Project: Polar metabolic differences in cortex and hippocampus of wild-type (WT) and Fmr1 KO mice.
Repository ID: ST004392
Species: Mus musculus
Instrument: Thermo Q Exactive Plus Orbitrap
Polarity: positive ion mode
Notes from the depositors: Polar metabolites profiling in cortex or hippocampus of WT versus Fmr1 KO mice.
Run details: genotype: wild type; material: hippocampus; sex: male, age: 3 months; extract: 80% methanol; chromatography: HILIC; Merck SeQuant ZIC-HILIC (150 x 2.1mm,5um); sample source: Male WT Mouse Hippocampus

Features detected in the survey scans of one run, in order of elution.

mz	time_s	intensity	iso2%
147.019	511	1.7e5	-
523.047	511	1.6e5	-
127.019	512	5.8e5	-
683.134	512	4.2e5	-
130.057	512	4.0e5	-
84.042	512	2.9e5	-
189.018	512	2.5e5	-
177.039	512	2.0e5	-
148.004	514	5.3e5	-
202.071	514	5.0e5	-
152.037	514	3.0e5	-
688.892	514	2.8e5	-
278.124	514	2.2e5	-
110.007	514	1.9e5	-
433.105	514	1.8e5	-
74.061	514	1.6e5	-
273.074	515	3.4e5	-
538.780	515	2.4e5	-
126.007	515	2.3e5	-
184.097	515	2.3e5	-
523.104	516	5.7e5	-
172.060	516	3.8e5	-
604.128	516	2.2e5	-
746.466	516	1.9e5	-
200.184	516	1.2e5	-
114.091	518	3.9e5	-
479.114	518	3.1e5	-
229.085	518	2.9e5	-
425.043	518	2.3e5	-
290.080	518	1.7e5	-
200.201	518	1.3e5	-
746.300	519	5.2e5	-
184.087	519	2.4e5	-
77.022	519	1.4e5	-
162.022	521	4.3e5	-
315.142	521	2.8e5	-
291.064	521	2.2e5	-
245.059	521	1.8e5	-
443.134	521	1.7e5	-
237.164	521	1.3e5	-
148.053	522	4.3e5	-
86.064	522	3.4e5	-
104.060	522	3.2e5	-
384.114	522	3.2e5	-
104.080	522	1.8e5	-
116.017	522	1.5e5	-
106.078	522	1.4e5	-
86.051	522	1.3e5	-
105.068	524	6.0e5	-
82.066	524	1.6e5	-
210.087	525	3.7e5	-
128.071	525	3.1e5	-
142.032	525	2.1e5	-
130.086	525	1.8e5	-
895.553	525	1.2e5	-
688.970	526	5.4e5	-
184.050	526	5.3e5	-
79.042	526	5.1e5	-
298.096	526	3.3e5	-
346.046	526	2.4e5	-
76.022	526	2.4e5	-
615.173	526	1.9e5	-
91.029	526	1.8e5	-
271.103	526	1.5e5	-
746.801	528	5.1e5	-
311.090	528	3.3e5	-
151.096	528	1.8e5	-
264.047	528	1.7e5	-
184.089	529	3.9e5	-
491.156	529	3.4e5	-
70.037	529	2.2e5	-
148.047	529	1.6e5	-
184.099	531	5.9e5	-
150.067	531	1.7e5	-
166.063	532	3.7e5	-
706.080	532	2.8e5	-
424.195	532	2.6e5	-
427.105	532	2.3e5	-
395.161	532	2.0e5	-
222.029	532	1.9e5	-
132.102	532	1.8e5	-
843.695	533	4.0e5	-
746.298	533	3.9e5	-
104.077	533	3.3e5	-
238.045	533	2.9e5	-
206.055	535	6.6e5	-
104.075	535	5.0e5	-
611.101	535	2.7e5	-
388.341	535	1.3e5	-
131.034	536	6.6e5	-
184.059	536	4.8e5	-
70.029	536	4.3e5	-
237.164	536	1.6e5	-
148.119	536	1.5e5	-
85.029	538	6.2e5	-
130.055	538	4.9e5	-
746.215	538	3.7e5	-
130.046	538	3.5e5	-
706.369	538	3.2e5	-
98.024	538	2.8e5	-
